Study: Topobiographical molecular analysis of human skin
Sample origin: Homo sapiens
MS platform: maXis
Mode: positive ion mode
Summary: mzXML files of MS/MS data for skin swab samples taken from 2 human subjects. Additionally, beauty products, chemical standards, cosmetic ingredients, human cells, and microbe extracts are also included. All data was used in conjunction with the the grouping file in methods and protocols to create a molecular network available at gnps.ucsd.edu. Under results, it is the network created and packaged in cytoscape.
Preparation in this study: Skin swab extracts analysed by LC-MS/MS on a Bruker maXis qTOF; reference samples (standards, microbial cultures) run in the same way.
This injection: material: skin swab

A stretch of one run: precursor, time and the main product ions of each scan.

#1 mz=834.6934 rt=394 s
strong (>30%): 133.0876 177.1113 183.0777 212.9991 220.1291 247.0775 265.1606 424.0757 497.2652 557.7206 654.7498 755.7910 817.5926 818.5912

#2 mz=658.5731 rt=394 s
strong (>30%): 641.4818
medium (5-30%): 105.0665 117.0899 133.0891 177.1116 221.1347 265.1739 283.1782 315.2836 365.1404 459.2825 611.8720 626.3987 642.4910

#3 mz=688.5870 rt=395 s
strong (>30%): 177.1125 221.1362 257.2452 503.3063 671.4935 672.4993 685.5087 686.5142
medium (5-30%): 113.1361 133.0857 283.2553 353.2191 627.4771 673.5007

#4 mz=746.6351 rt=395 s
strong (>30%): 133.0875 729.5322 730.5352
medium (5-30%): 177.1122 188.1048 189.1178 218.1221 271.2664 309.1928 353.2223 513.2598 521.3258 541.3578 547.3375

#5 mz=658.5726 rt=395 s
strong (>30%): 641.4841 642.4846
medium (5-30%): 133.0882 177.1126 221.1372 272.2689 283.2637 309.1855 315.2895 365.1376 383.1714 415.2547 459.2782 643.4835

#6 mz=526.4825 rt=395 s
strong (>30%): 133.0857 327.1991 509.4056
medium (5-30%): 161.1172 163.0260 177.1120 221.1392 245.1364 265.1613 271.2652 328.2017 494.3124 510.4057 511.4080

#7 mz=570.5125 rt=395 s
strong (>30%): 371.2289 553.4297 554.4345
medium (5-30%): 111.1161 133.0865 177.1115 221.1411 265.1623 271.2616 397.2376 480.7943 509.4179 538.3336 555.4389

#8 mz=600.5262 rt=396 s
strong (>30%): 133.0859 583.4418 584.4442
medium (5-30%): 117.0913 177.1121 221.1384 257.2484 301.2736 365.1320 415.2554 517.3682 539.4116 597.4573 598.4624

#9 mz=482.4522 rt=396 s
strong (>30%): 283.1750 465.3796
medium (5-30%): 89.0585 113.1340 133.0860 141.1134 177.1130 221.1368 271.2664 284.1793 315.2890 384.2386 466.3832 467.3864

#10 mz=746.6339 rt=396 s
strong (>30%): 729.5369 730.5445
medium (5-30%): 133.0857 168.1193 177.1112 221.1409 265.1626 283.2646 315.2825 469.3001 484.3733 547.3386 585.9453 731.5492

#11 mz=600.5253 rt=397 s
strong (>30%): 133.0859 583.4417
medium (5-30%): 161.1160 177.1131 184.2119 221.1381 261.1072 301.2711 365.1346 415.2516 584.4434 593.9175 597.4697 598.4587

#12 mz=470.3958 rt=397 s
strong (>30%): 451.3638 461.8367 462.3394 464.3138 464.8151 468.3896
medium (5-30%): 133.0868 243.1530 362.2227 370.7323 373.2135 452.3717 462.8409 465.3156

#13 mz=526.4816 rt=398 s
strong (>30%): 327.2016 509.4055 510.4080
medium (5-30%): 133.0859 177.1112 183.2100 221.1376 271.2649 315.2886 328.2059 511.4123
weak (<5%): 245.1405 265.1616 421.3470

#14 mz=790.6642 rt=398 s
strong (>30%): 773.5621 774.5691
medium (5-30%): 101.0851 133.0875 255.1744 271.2649 319.3155 365.1342 449.8904 508.8680 675.8566 707.3602 787.3284 787.4344

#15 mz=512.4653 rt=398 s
strong (>30%): 495.3892 496.3917
medium (5-30%): 133.0856 177.1120 213.2201 221.1380 239.1487 257.2460 265.1640 301.2729 309.1872 327.2022
weak (<5%): 328.2038 505.8572

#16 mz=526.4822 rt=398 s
strong (>30%): 327.2015 509.4052 510.4072
medium (5-30%): 133.0866 177.1126 221.1375 265.1629 271.2626 315.2884 328.2062 511.4082
weak (<5%): 239.1456 245.1354 465.3807

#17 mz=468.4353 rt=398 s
strong (>30%): 283.1749 451.3630
medium (5-30%): 133.0859 177.1111 221.1364 257.2480 284.1802 301.2727 362.2226 452.3667 453.3742
weak (<5%): 199.1261 265.1642 370.7393

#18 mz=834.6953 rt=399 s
strong (>30%): 133.0849 817.5870
medium (5-30%): 177.1097 221.1377 227.2366 261.1898 269.7153 283.2678 526.0446 585.2908 597.4543 618.2625 751.3934 818.5928

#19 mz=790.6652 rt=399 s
strong (>30%): 133.0866 177.1121 693.4755 773.5631 774.5684
medium (5-30%): 183.2080 221.1376 265.1671 271.2619 309.1902 315.2883 397.2368 591.3528 694.4792

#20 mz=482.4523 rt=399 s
strong (>30%): 283.1742 465.3788
medium (5-30%): 133.0865 177.1119 221.1373 284.1779 315.2883 466.3817 467.3866
weak (<5%): 178.1147 195.1234 239.1481 271.2635 450.2829

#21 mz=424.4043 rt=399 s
strong (>30%): 133.0849 239.1481 407.3372
medium (5-30%): 113.1318 151.0977 177.1129 213.2211 257.2448 301.2748 408.3387 409.3406
weak (<5%): 199.1251 221.1395 258.2527

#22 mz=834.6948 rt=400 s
strong (>30%): 177.1118 737.4974 817.5869 818.5811
medium (5-30%): 133.0841 161.1149 209.0856 219.1156 265.1618 433.2262 516.7336 738.5021 752.5208 819.5970

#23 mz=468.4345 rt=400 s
strong (>30%): 133.0870 283.1762 362.2192 451.3632 452.3700
medium (5-30%): 134.0924 177.1101 195.1190 221.1393 257.2462 301.2753 362.7221 453.3636 461.8357

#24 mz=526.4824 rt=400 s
strong (>30%): 327.2028 509.4056 510.4073
medium (5-30%): 133.0865 177.1124 221.1371 315.2878 328.2031 511.4074
weak (<5%): 134.0856 178.1146 183.2127 227.2343 316.2944

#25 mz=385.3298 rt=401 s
strong (>30%): 102.0664 118.9396 120.0436 133.0836 161.1250 177.1109 196.0927 203.1431 210.1190 264.0833 290.1429 362.2242 370.1299 383.0934

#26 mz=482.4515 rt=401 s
strong (>30%): 283.1745 465.3788
medium (5-30%): 133.0854 177.1117 221.1388 265.1664 284.1797 466.3803 467.3835
weak (<5%): 183.2088 239.1506 271.2574 315.2880 421.3432

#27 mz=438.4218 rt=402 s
strong (>30%): 239.1495 421.3507
medium (5-30%): 133.0856 177.1124 183.2055 195.1213 240.1505 271.2611 422.3568 423.3570
weak (<5%): 127.1491 178.1164 221.1401 333.2908

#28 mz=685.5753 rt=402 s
strong (>30%): 133.0853 134.0889 177.1122 221.1371 265.1649 271.2605 309.1908 315.2862 503.3112
medium (5-30%): 227.2367 353.2166 365.1407 459.2784 504.3062

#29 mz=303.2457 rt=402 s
strong (>30%): 145.0862
medium (5-30%): 146.0905 147.0853 191.0901 201.1497
weak (<5%): 89.0271 105.0288 178.0766 202.1554 220.1499 241.1201 279.0616 283.1483 301.2847

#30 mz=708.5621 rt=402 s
strong (>30%): 365.1368 366.1414 704.5458 705.5383
medium (5-30%): 133.0883 223.1365 422.1708 422.2437 534.9377 610.7960 687.4903 687.5269 688.4993 706.4282

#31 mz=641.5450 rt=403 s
strong (>30%): 325.1984 337.1034 341.1717
medium (5-30%): 133.0847 177.1128 221.1405 265.1666 266.1673 271.2622 315.2916 326.2012 338.1064 371.2302 459.2791

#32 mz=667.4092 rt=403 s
strong (>30%): 325.1985 365.1356 663.4665 664.4675 665.4713
medium (5-30%): 326.2030 366.1392
weak (<5%): 157.0900 277.1418 327.2029 367.1424 368.1473 376.1980 665.5725

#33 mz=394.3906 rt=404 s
strong (>30%): 195.1227 377.3247
medium (5-30%): 133.0844 151.0975 177.1111 183.2112 196.1262 378.3287 379.3346
weak (<5%): 174.0586 197.1213 302.2446 306.1249 359.0675

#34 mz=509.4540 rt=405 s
strong (>30%): 133.0871 177.1129 327.2005
medium (5-30%): 117.0893 125.1327 178.1183 183.2078 195.1234 221.1404 265.1659 309.1903 315.2901 328.2046 421.3480

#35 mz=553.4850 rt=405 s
strong (>30%): 133.0858 177.1138 221.1375 315.2874 371.2264
medium (5-30%): 117.0929 127.1436 141.1662 239.1468 265.1633 327.1982 353.2186 372.2287 465.3832

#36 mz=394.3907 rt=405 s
strong (>30%): 195.1229 377.3254
medium (5-30%): 133.0854 151.0969 177.1105 183.2088 196.1236 378.3286
weak (<5%): 127.1433 134.0911 141.1615 197.1232 379.3283

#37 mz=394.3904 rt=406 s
strong (>30%): 195.1230 377.3260
medium (5-30%): 133.0858 177.1105 196.1257 378.3286
weak (<5%): 127.1469 151.0963 183.2109 379.3323

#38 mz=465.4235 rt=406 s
strong (>30%): 133.0857 177.1119 283.1747
medium (5-30%): 127.1447 141.1601 151.0976 195.1254 221.1348 227.2373 239.1476 271.2657 284.1807 285.1784 315.2933

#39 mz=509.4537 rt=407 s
strong (>30%): 133.0859 177.1133 327.2006
medium (5-30%): 131.0707 159.1124 178.1169 183.2082 221.1376 239.1462 271.2670 283.1744 315.2913 328.2000 465.3748

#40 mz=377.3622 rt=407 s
strong (>30%): 133.0862 195.1225
medium (5-30%): 107.0693 151.0962 177.1113 178.1206 184.2139 196.1254
weak (<5%): 104.9901 127.1446 134.0884 141.1668 309.1938 333.2914

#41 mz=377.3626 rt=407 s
strong (>30%): 133.0864 195.1225
medium (5-30%): 127.1474 151.0956 177.1142 183.2138 196.1261 197.1266
weak (<5%): 113.0557 113.1328 118.8420 138.0279 169.1029 178.1216

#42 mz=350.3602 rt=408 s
strong (>30%): 151.0965 333.3002
medium (5-30%): 127.1488 133.0856 152.0999 334.3024
weak (<5%): 113.1334 115.9533 125.1360 183.2088 184.2147 271.2568 311.2562 332.1937

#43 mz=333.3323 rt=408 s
strong (>30%): 105.0331 149.0602 151.0964
medium (5-30%): 99.1178 107.0693 118.9092 133.0856 141.1638 152.0977 178.9850 241.1261 252.1726 299.1660 309.1867

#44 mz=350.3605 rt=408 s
strong (>30%): 151.0970
medium (5-30%): 133.0851 152.1013 333.3000 334.2997
weak (<5%): 127.1484 137.0277 141.1639 183.2077 227.2490 230.1532 271.2673 317.2869 327.1653

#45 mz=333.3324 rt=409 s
strong (>30%): 105.0347 149.0602 151.0970
medium (5-30%): 107.0680 113.1319 125.1372 128.1554 133.0856 150.0632 152.0952 192.0022 198.0157 304.1212 331.2088

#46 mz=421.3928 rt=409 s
strong (>30%): 133.0858 239.1490
medium (5-30%): 113.1334 134.0887 151.0975 177.1119 183.2094 195.1207 222.1427 227.2387 240.1510 241.1447 283.2286 365.1438

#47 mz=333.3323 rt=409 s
strong (>30%): 149.0603 151.0961
medium (5-30%): 105.0352 106.0382 107.0680 133.0848 150.0636 152.0964 183.2109
weak (<5%): 108.0928 117.0015 125.1338 144.0413 225.1276

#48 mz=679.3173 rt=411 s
strong (>30%): 337.1046 365.1349
medium (5-30%): 338.1075 366.1421 367.1431 677.4668
weak (<5%): 184.0906 189.1094 336.0824 339.1022 485.2355 663.4423 664.4310 677.2582

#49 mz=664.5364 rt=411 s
strong (>30%): 325.1955 365.1362 660.5265 661.5156
medium (5-30%): 124.0785 303.2186 326.2045 337.1073 349.2075 353.0703 366.1378 367.1485 450.9033 644.4818

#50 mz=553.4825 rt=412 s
strong (>30%): 133.0858 177.1125 183.2102 221.1399 315.2953 371.2269
medium (5-30%): 113.1339 117.0921 175.0989 178.1116 184.2066 265.1628 271.2611 283.1749

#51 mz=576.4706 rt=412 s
strong (>30%): 95.0861 173.1575 261.1086 262.1101 267.1680 319.2162 337.1024 365.1370 402.2389 413.3814 436.0073 541.3574 556.4296 573.4816

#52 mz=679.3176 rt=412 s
strong (>30%): 337.1047 365.1350 366.1401
medium (5-30%): 338.1069 367.1432 677.4835
weak (<5%): 233.0719 293.2089 309.2811 315.2466 337.3206 339.1116 355.2751 676.4507

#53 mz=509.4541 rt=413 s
strong (>30%): 133.0856 177.1115 183.2093 327.2002
medium (5-30%): 181.1273 221.1399 227.2342 245.0723 271.2621 274.1776 315.2869 328.2072 421.3511 507.3598

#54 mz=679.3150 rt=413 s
strong (>30%): 365.1360
medium (5-30%): 337.1051 338.1065 366.1396 677.4832
weak (<5%): 210.0960 243.1030 273.1679 338.1523 367.1397 484.2814 642.4816 643.4445 664.4979

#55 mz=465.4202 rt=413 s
strong (>30%): 133.0858 177.1120 283.1739
medium (5-30%): 105.0329 134.0925 184.2148 195.1267 221.1404 239.1459 271.2661 284.1800 285.1758 315.2857 423.3597

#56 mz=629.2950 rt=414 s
strong (>30%): 117.0930 118.0955 215.0266 273.1615 275.1399 325.1989 337.1065 338.1092 340.2249 358.0891 410.1313 419.2401 609.4211 622.9385

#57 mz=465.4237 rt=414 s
strong (>30%): 133.0868 283.1754
medium (5-30%): 122.9738 127.1536 177.1142 183.2084 184.2176 195.1241 221.1370 271.2603 284.1793 315.2951 395.7265 421.3498

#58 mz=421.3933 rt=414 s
strong (>30%): 133.0855 239.1494
medium (5-30%): 111.1172 127.1459 151.0989 152.1018 155.9882 177.1097 183.2106 195.1269 221.1357 240.1509 365.1401 396.7357

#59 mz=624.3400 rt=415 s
strong (>30%): 163.0754 337.1048
medium (5-30%): 105.0324 164.0780 175.9789 189.1315 221.1230 227.1369 243.2240 325.1953 338.1134 378.2719 427.1563 437.3356

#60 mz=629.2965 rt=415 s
strong (>30%): 155.1301 163.0767 164.0743 208.1322 261.1105 262.1179 319.2108 327.2730 337.1001 338.1158 421.3509 492.8990 611.4738 627.3770

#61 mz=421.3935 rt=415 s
strong (>30%): 177.1118 239.1489
medium (5-30%): 133.0852 135.0981 142.0794 149.0302 175.1516 193.1139 195.1256 198.8810 227.2356 240.1525 240.9902 315.2851

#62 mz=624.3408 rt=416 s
strong (>30%): 163.0750 221.1173 337.1059
medium (5-30%): 105.0354 164.0770 255.2335 256.2236 311.2557 369.1437 427.1818 427.3590 571.4012 611.4863 621.4440

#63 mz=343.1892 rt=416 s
strong (>30%): 163.0759
medium (5-30%): 105.0333 164.0798 340.7198
weak (<5%): 79.0221 119.0848 143.0836 162.8533 195.0500 240.1145 289.2156 303.1094 325.1902 339.0082

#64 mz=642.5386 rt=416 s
strong (>30%): 255.2312 625.4525
medium (5-30%): 177.1105 221.1329 256.2329 325.1973 337.1052 365.1335 435.3266 440.3604 459.2699 625.5182 626.4494 627.4570

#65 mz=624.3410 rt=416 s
strong (>30%): 105.0326 163.0759 337.1061
medium (5-30%): 141.1184 149.0242 164.0793 221.1171 255.2306 338.1075 369.1309 370.1333 428.3608 621.4545 622.4524

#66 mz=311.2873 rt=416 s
strong (>30%): 177.1623 200.0249 208.9850 265.0986 266.2166 271.2193 273.9438 281.2711 295.2243 309.1234 309.2006 309.2316

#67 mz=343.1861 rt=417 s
strong (>30%): 105.0330 163.0749
medium (5-30%): 106.0345 164.0794 341.2502
weak (<5%): 123.0795 143.0979 207.1409 218.8860 299.3000 340.7178 341.0648 341.2227 341.2749

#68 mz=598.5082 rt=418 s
strong (>30%): 255.2322
medium (5-30%): 117.0930 177.1145 256.2317 271.2623 275.1662 283.1498 300.1953 315.2892 415.2529 476.3557 481.6556 581.4276 582.4296

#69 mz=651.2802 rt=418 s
strong (>30%): 337.1047
medium (5-30%): 338.1115 339.1125 365.1337
weak (<5%): 119.0828 121.1047 178.0262 227.1249 247.1716 333.1549 350.1612 359.1433 609.4357 647.4379

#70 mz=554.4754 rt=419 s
strong (>30%): 255.2311
medium (5-30%): 133.0862 155.9881 256.2333 257.0837 265.1618 282.1275 303.1941 355.0705 361.2109 438.2646 495.3743 537.3998 552.3871

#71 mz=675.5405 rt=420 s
strong (>30%): 337.1052 365.1367
medium (5-30%): 338.1078 366.1402
weak (<5%): 133.0865 163.0691 332.1559 335.2410 337.1731 346.0287 359.2184 360.1827 672.5204 673.4235

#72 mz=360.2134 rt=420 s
strong (>30%): 163.0747
medium (5-30%): 105.0337 164.0778
weak (<5%): 91.0546 106.0354 107.0412 109.1034 123.0795 135.9429 165.0809 183.0697 209.1460 311.1616 318.6978

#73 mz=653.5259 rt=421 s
strong (>30%): 337.1055
medium (5-30%): 338.1074 365.1374
weak (<5%): 133.0838 283.1751 339.1080 355.1830 366.1334 395.2321 551.5173 573.3804 645.9647 651.5847 651.6660

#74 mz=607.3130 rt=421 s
strong (>30%): 163.0753
medium (5-30%): 105.0321 117.0929 141.1119 221.1149 243.1434 295.6928 337.1087 366.1319 415.1813 427.1744 511.2753 601.3983 605.3785

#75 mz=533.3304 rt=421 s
strong (>30%): 433.1556 434.1567 531.3817
medium (5-30%): 137.0254 233.0629 328.7568 385.2993 407.1490 419.1534 421.1542 435.1633 447.1706 475.1972 478.2160

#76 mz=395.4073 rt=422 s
strong (>30%): 195.1226 377.3262 378.3291
medium (5-30%): 95.0842 105.0709 111.1179 119.0882 133.0870 145.0995 147.1183 173.1341 177.1127 196.1279 255.2112

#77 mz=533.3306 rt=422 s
strong (>30%): 433.1545 434.1573 531.3648
medium (5-30%): 135.0797 404.1233 405.1387 419.1520 420.1481 435.1485 437.1248 447.1730 448.1693 477.2168 531.3729

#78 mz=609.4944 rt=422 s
strong (>30%): 117.0920 133.0873 147.1190 163.0748 177.1108 395.3690 455.1859 600.9307 601.4297
medium (5-30%): 221.1209 267.1567 396.3728 433.2924 601.9212

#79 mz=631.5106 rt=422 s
strong (>30%): 409.1275 629.2350
medium (5-30%): 133.0860 177.1091 243.0968 261.1092 262.1139 337.1061 410.1321 507.1984 508.1975 622.9410
weak (<5%): 133.1778 385.1603

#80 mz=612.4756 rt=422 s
strong (>30%): 609.4344 609.9403 610.4426
medium (5-30%): 102.0670 133.0846 188.1129 221.1376 337.1119 395.3678 419.2258 601.4285 604.5062 609.8773 610.9453

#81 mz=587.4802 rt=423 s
strong (>30%): 124.0807 133.0854 199.1222 330.3120 337.1000 578.9078 579.4159 579.9141 581.3840 582.3863
medium (5-30%): 177.1139 221.1125 570.4083 585.3562

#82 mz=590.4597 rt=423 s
strong (>30%): 133.0873 578.9091 579.4106 587.4247 587.9247 588.4241
medium (5-30%): 177.1094 329.3119 333.1932 337.1001 365.1295 378.2251 458.7856 588.9341

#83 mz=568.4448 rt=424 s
strong (>30%): 133.0854 556.8972 565.4101 565.9113 566.4141
medium (5-30%): 144.0747 177.1136 221.1367 265.1658 557.3970 557.9008 559.3752 559.8907 566.9120

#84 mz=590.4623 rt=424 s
strong (>30%): 137.1068 365.1255 548.3792 578.9078 587.4207 587.9296 588.4247
medium (5-30%): 131.0889 164.1040 177.1068 254.1402 453.2452 456.7567 588.9503

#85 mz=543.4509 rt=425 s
strong (>30%): 133.0852 534.8818 535.3868 537.3619
medium (5-30%): 221.1332 337.1028 349.7717 428.2566 436.7752 437.2785 524.3707 535.8846 537.8664 538.8601

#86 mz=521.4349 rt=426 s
strong (>30%): 512.8723 513.3742 515.3481
medium (5-30%): 124.0785 133.0853 177.1132 232.1289 285.2771 414.7634 417.2427 504.3532 513.8774 514.3756 515.8521

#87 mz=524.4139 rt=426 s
strong (>30%): 512.8716 513.3738 515.3479 515.8453 521.3839 521.8841 522.3854
medium (5-30%): 133.0860 177.1123 349.7667 417.2402 513.8784 516.3512 522.8932

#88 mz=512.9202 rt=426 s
strong (>30%): 133.0878 144.0842 276.9796 285.2814 288.1110 298.1627 306.8767 317.7047 406.2612 406.7554 414.7569 504.3580 504.8685 511.3273

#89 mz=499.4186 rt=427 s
strong (>30%): 490.8582 491.3591 493.3353
medium (5-30%): 133.0855 232.1289 285.2759 384.2348 392.7451 395.2206 395.7339 482.3458 491.8629 492.3612 493.8427

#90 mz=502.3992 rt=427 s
strong (>30%): 490.8582 491.3568 491.8611 493.3363 493.8362 499.3696 499.8734
medium (5-30%): 133.0851 177.1095 221.1342 254.1442 395.2230 500.3762 500.8783

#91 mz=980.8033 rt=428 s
strong (>30%): 101.0212 294.0981 311.2001 365.1436 368.3915 386.4004 404.2112 670.2450 714.5720 778.6057 935.1293 956.0009 963.6867 977.6238
